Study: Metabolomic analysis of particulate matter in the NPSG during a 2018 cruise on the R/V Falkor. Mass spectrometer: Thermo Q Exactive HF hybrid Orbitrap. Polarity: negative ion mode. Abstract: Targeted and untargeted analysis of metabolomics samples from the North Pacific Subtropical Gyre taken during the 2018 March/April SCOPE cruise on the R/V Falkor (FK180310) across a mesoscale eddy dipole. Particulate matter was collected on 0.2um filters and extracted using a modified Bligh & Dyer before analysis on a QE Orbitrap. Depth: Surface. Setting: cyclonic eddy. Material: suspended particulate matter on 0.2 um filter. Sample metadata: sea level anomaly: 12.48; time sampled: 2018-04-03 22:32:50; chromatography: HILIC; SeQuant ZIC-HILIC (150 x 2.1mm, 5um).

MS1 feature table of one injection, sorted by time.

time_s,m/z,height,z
490,180.066,5.7e4,-
491,60.957,1.3e5,-
491,108.936,1.2e5,-
491,84.008,1.1e5,-
492,136.877,5.2e5,-
492,173.842,3.1e5,-
492,94.956,3.1e5,-
492,60.870,2.6e5,-
492,172.957,1.4e5,-
492,61.010,8.1e4,-
492,170.832,6.5e4,-
493,286.912,2.7e5,-
493,226.809,1.3e5,-
493,206.846,1.0e5,-
493,74.024,7.9e4,-
493,71.013,7.5e4,-
493,228.806,5.1e4,-
494,140.871,2.2e5,-
494,336.899,1.5e5,-
494,329.923,1.5e5,-
495,61.017,3.0e5,-
495,212.940,1.1e5,-
495,101.034,8.0e4,-
495,235.119,5.5e4,-
495,152.947,4.9e4,-
496,61.001,5.6e5,-
496,177.869,6.6e4,-
496,170.881,6.3e4,-
497,116.024,7.4e4,-
497,271.119,6.8e4,-
497,305.124,6.5e4,-
497,158.908,4.5e4,-
498,313.909,1.9e5,-
498,144.056,1.3e5,-
498,60.016,8.0e4,-
498,311.912,2.2e5,-
498,186.882,1.2e5,-
498,60.974,8.8e4,-
498,303.145,7.5e4,-
498,186.850,5.3e4,-
